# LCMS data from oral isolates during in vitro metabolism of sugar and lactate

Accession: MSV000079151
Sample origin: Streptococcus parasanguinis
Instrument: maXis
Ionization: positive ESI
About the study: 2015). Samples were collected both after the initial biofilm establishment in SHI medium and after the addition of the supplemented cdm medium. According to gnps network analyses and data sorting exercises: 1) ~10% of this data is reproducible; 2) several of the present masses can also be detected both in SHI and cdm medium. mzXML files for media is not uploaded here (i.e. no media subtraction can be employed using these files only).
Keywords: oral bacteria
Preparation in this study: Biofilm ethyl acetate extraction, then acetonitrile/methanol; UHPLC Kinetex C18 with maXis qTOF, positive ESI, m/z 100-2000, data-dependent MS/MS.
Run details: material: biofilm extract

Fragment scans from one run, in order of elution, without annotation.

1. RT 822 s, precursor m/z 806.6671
133.1004; 7%
136.1103; 10%
146.9916; 7%
150.1213; 7%
151.1336; 7%
158.9695; 7%
184.0687; 18%
217.1057; 17%
372.2360; 7%
441.2955; 100%
442.3001; 32%
443.3011; 9%
696.6254; 7%
803.6817; 10%

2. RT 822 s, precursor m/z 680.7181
150.1264; 100%
173.1066; 37%
217.1110; 36%
287.1818; 41%
373.7157; 39%
416.2590; 39%
472.3812; 41%
528.1519; 46%
637.5371; 43%
677.4781; 48%
677.5648; 54%
677.6349; 45%
678.4664; 84%
678.7026; 47%

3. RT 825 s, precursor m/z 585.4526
150.1273; 27%
151.1318; 6%
158.9695; 7%
173.0724; 7%
305.1780; 8%
313.2091; 7%
419.2241; 6%
471.3500; 7%
520.1146; 7%
582.4461; 14%
582.5799; 7%
583.4340; 21%
583.4999; 11%
585.4492; 100%

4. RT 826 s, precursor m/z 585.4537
150.1294; 6%
264.2657; 5%
267.1790; 3%
305.0460; 3%
333.1672; 4%
520.5023; 5%
537.5140; 3%
541.4537; 4%
568.5355; 3%
582.4897; 3%
583.3555; 4%
583.4297; 13%
583.4976; 9%
585.4492; 100%

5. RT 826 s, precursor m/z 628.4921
150.1273; 29%
173.0781; 8%
296.3290; 5%
309.2173; 5%
351.2903; 5%
477.4013; 6%
560.5010; 100%
561.5055; 28%
562.5160; 9%
625.4354; 6%
626.4370; 5%
626.4724; 7%
626.5695; 8%
626.6459; 5%

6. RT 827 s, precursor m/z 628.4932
150.1269; 47%
151.1318; 9%
167.9918; 7%
173.0791; 35%
226.9527; 12%
355.1954; 8%
357.2124; 7%
478.4140; 11%
560.5023; 100%
561.4977; 32%
562.5070; 10%
587.4774; 8%
626.4346; 10%
626.5638; 18%

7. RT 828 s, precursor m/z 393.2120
134.9990; 12%
150.1255; 10%
158.9661; 10%
184.0721; 13%
202.1697; 10%
226.9479; 10%
229.9065; 8%
265.9735; 12%
354.9816; 9%
359.1974; 11%
390.3682; 7%
391.1996; 15%
391.2408; 8%
393.2110; 100%

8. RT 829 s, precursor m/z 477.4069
135.0030; 3%
135.1147; 3%
137.0066; 3%
143.1180; 6%
199.1806; 31%
200.1852; 11%
216.9224; 2%
221.1589; 2%
228.2338; 3%
348.2496; 3%
354.3595; 2%
457.3847; 2%
475.3307; 4%
477.4031; 100%

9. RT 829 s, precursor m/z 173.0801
103.0563; 4%
116.0617; 8%
135.1008; 12%
138.9797; 4%
159.0913; 5%
173.0788; 100%

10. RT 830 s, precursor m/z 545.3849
137.0928; 8%
150.1301; 9%
270.9733; 14%
271.9758; 8%
311.2961; 8%
358.3087; 7%
373.1849; 8%
502.4996; 10%
504.5158; 8%
542.4068; 8%
542.4623; 12%
542.5624; 8%
543.4485; 11%
545.3787; 100%

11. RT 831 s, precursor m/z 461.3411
136.0183; 13%
158.9680; 13%
167.9942; 25%
177.0479; 27%
178.0566; 20%
195.0587; 100%
196.0590; 20%
197.0497; 17%
217.1080; 13%
296.2982; 19%
311.3004; 20%
443.3070; 13%
458.3683; 12%
459.1697; 15%

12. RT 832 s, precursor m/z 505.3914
135.0036; 31%
218.9269; 33%
369.8743; 30%
461.3425; 43%
462.3413; 36%
462.3972; 33%
465.3700; 81%
466.3707; 39%
467.3811; 49%
502.5015; 49%
503.3115; 47%
503.4203; 92%
503.4952; 41%
505.3844; 100%

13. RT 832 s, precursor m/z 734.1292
150.1261; 100%
173.0783; 56%
175.0417; 28%
184.0725; 95%
467.1126; 43%
468.1093; 33%
590.5541; 30%
591.5741; 46%
592.5669; 31%
730.5770; 50%
731.5640; 48%
731.8400; 29%
732.6198; 39%
734.1296; 37%

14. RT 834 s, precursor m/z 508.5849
135.0036; 6%
135.1076; 4%
141.1725; 3%
204.0786; 4%
256.3014; 7%
258.2888; 3%
270.3183; 4%
490.4403; 3%
492.3506; 4%
493.5126; 4%
505.4341; 6%
506.4373; 12%
506.5605; 4%
508.5792; 100%

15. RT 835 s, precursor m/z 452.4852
236.9207; 10%
256.2633; 19%
257.2918; 10%
271.0607; 10%
271.2901; 12%
282.2654; 12%
378.2226; 11%
391.3627; 11%
406.3502; 11%
449.2996; 10%
450.3041; 18%
450.3379; 16%
450.4151; 19%
452.4832; 100%

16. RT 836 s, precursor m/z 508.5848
146.0999; 3%
197.0801; 3%
242.1350; 4%
245.1357; 3%
256.2628; 4%
268.2304; 4%
270.3177; 5%
373.2421; 4%
465.3714; 4%
469.3480; 4%
506.4418; 7%
506.4742; 5%
506.5553; 3%
508.5804; 100%

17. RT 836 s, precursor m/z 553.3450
242.0792; 13%
298.3506; 16%
299.3511; 13%
442.2150; 13%
494.5671; 15%
497.2805; 84%
498.2793; 47%
532.6382; 15%
550.5284; 21%
550.6258; 100%
551.3928; 16%
551.4781; 17%
551.6302; 62%
553.3475; 16%

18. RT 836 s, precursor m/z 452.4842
121.1064; 7%
217.1048; 7%
228.2305; 17%
229.2337; 26%
253.1267; 9%
256.2623; 13%
257.1990; 7%
409.3466; 8%
423.3616; 9%
449.3848; 7%
450.2446; 10%
450.3533; 8%
450.4065; 12%
452.4796; 100%

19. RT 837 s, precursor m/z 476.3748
135.0004; 12%
194.1154; 8%
224.1014; 8%
226.9567; 7%
270.9775; 9%
308.2905; 8%
310.3119; 100%
311.3125; 16%
364.1605; 8%
421.3660; 7%
474.1055; 12%
474.4094; 10%
474.4641; 48%
476.3690; 90%

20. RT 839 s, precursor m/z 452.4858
207.2151; 6%
210.2226; 5%
214.2147; 5%
228.2334; 20%
229.2341; 5%
254.2873; 5%
256.2651; 10%
317.9289; 8%
370.9584; 5%
449.7851; 5%
450.3186; 14%
450.3513; 5%
450.4150; 6%
452.4816; 100%

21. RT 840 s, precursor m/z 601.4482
135.0013; 21%
150.1267; 57%
173.0778; 11%
189.1381; 11%
348.2682; 12%
356.1525; 12%
405.2979; 39%
560.3870; 13%
561.4023; 13%
598.4473; 16%
598.5253; 13%
599.4374; 56%
599.4857; 35%
601.4418; 100%

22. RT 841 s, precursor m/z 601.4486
150.1270; 44%
151.1343; 9%
173.0859; 8%
254.2460; 10%
396.9240; 7%
405.2971; 27%
406.3031; 30%
406.3343; 8%
535.4314; 10%
537.5295; 8%
598.5430; 12%
599.4702; 29%
599.5237; 10%
601.4432; 100%

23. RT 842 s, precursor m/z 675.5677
150.1263; 45%
151.1294; 17%
292.1710; 17%
325.2234; 17%
467.3123; 17%
474.3512; 17%
489.4053; 17%
629.5687; 17%
635.4635; 17%
672.5674; 33%
672.6341; 23%
673.5014; 20%
673.6617; 22%
675.5627; 100%

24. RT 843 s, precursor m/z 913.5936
119.0870; 6%
145.0459; 7%
150.1254; 8%
380.2573; 6%
485.3454; 6%
631.3293; 11%
631.9825; 5%
632.3373; 8%
656.5467; 6%
685.3752; 10%
686.3736; 8%
746.5599; 5%
751.5316; 10%
913.5868; 100%

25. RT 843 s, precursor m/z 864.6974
120.0815; 16%
136.1158; 14%
150.1257; 57%
158.9659; 15%
173.0776; 14%
185.0764; 13%
217.1019; 32%
294.9327; 13%
381.2192; 14%
478.8521; 13%
571.3241; 20%
860.9153; 14%
861.5969; 14%
864.6855; 100%

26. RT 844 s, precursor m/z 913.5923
150.1250; 7%
151.1312; 11%
270.9854; 7%
409.2599; 6%
631.3237; 6%
632.3329; 6%
674.5969; 8%
685.3833; 9%
751.5247; 13%
773.4538; 6%
846.6549; 8%
910.6902; 7%
911.7194; 14%
913.5876; 100%

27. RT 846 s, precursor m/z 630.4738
150.1265; 44%
151.1314; 11%
175.1285; 7%
356.0809; 8%
395.4203; 8%
442.2655; 8%
561.4584; 9%
613.4539; 8%
627.4328; 14%
627.4643; 9%
627.5475; 9%
628.4827; 8%
628.5790; 12%
630.4661; 100%

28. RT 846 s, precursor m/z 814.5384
150.1270; 100%
151.1279; 13%
184.0711; 22%
185.0818; 8%
217.1026; 15%
317.2016; 8%
492.5373; 8%
554.4659; 10%
638.8503; 9%
674.5996; 11%
678.6519; 8%
775.5649; 12%
812.6016; 17%
814.5373; 65%

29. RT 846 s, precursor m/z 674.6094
135.1053; 17%
150.1276; 66%
157.1005; 19%
235.2052; 17%
380.2534; 15%
391.2012; 15%
434.3202; 25%
605.5778; 20%
671.4980; 19%
671.5405; 22%
671.5955; 23%
671.6301; 28%
672.6328; 16%
674.6064; 100%

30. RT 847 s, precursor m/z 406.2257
129.9868; 8%
135.0006; 18%
166.9879; 9%
167.9928; 72%
168.9940; 12%
169.9886; 11%
191.9978; 7%
214.1620; 7%
214.9403; 8%
246.9151; 7%
264.2654; 7%
308.1924; 8%
362.9133; 7%
406.2231; 100%
